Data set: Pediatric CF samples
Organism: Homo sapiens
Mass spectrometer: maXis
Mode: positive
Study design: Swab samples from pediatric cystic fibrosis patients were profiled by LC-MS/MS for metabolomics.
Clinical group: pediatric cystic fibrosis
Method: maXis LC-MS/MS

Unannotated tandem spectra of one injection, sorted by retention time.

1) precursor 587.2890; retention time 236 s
peak_mz,height
399.185,999
400.186,307
401.185,152
247.102,107
381.174,105
263.078,81
415.160,72
229.091,67
382.178,35
383.176,31
245.067,26
248.104,24
230.093,21
211.079,20

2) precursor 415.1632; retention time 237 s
peak_mz,height
263.079,999
227.059,888
245.068,713
167.071,657
233.077,548
173.058,239
246.072,198
181.048,196
215.025,150
209.045,149
189.046,118
207.050,101
229.099,89
205.093,78
123.043,76
149.060,75
251.096,75
353.101,75

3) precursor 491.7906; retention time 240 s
peak_mz,height
133.087,999
177.109,567
188.103,325
144.075,319
283.172,271
221.139,269
209.118,197
89.061,169
245.136,155
319.108,144
489.295,128
179.113,122
275.116,120
257.107,114
222.142,112
89.047,111
139.077,109
251.132,105

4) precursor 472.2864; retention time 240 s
peak_mz,height
261.109,999
233.076,163
133.089,130
319.112,118
265.141,117
210.093,114
181.047,97
299.094,96
105.035,92
233.188,87
364.085,87
150.064,84
231.107,74
187.111,73
295.154,70
303.087,70
186.078,67
469.239,67

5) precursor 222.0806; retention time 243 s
peak_mz,height
199.044,999
105.033,581
200.045,321
149.058,233
181.034,230
201.041,148
182.036,129
207.049,127
163.026,95
165.061,85
183.035,70
208.054,63
121.037,54
209.046,44
129.038,41
191.079,41
85.013,41
173.019,40

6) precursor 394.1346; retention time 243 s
peak_mz,height
230.070,999
105.033,787
260.069,349
207.053,320
149.058,297
215.023,281
285.065,276
267.055,247
371.079,150
355.103,146
225.065,141
211.076,112
231.072,110
197.013,108
389.096,97
160.991,96
163.076,84
145.019,83

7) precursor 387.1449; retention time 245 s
peak_mz,height
105.033,999
230.070,958
285.065,907
282.084,656
267.055,615
149.061,484
371.078,309
286.063,306
197.012,282
215.024,278
268.058,257
355.106,217
249.040,210
252.084,191
225.063,173
211.076,146
207.056,138
311.072,134

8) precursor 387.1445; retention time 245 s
peak_mz,height
230.069,999
285.064,576
105.034,575
282.082,556
249.042,268
225.063,230
149.058,214
207.052,192
267.055,181
251.071,161
247.085,152
211.073,141
163.026,130
178.997,123
150.058,122
181.043,105
215.019,104
355.103,103

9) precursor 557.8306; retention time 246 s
peak_mz,height
177.112,999
233.077,858
365.023,798
383.170,747
89.060,746
133.084,721
221.135,489
283.172,335
144.074,278
297.147,273
247.092,234
345.132,223
265.169,221
367.018,214
166.089,199
223.151,188
401.181,163
347.150,160

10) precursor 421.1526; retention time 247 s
peak_mz,height
247.084,999
149.060,589
229.072,435
105.034,423
211.064,256
231.100,150
233.082,136
217.085,126
248.091,100
152.997,96
106.035,92
197.009,91
180.993,83
170.073,78
237.091,73
211.090,70
225.092,70
215.019,66

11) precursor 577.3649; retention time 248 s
peak_mz,height
365.134,999
366.136,291
337.103,195
233.078,104
177.112,71
133.085,66
367.141,45
338.105,36
221.139,30
261.108,28
367.205,23
89.062,22

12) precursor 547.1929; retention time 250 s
peak_mz,height
337.104,999
338.107,229
233.076,116
234.084,32
339.107,28
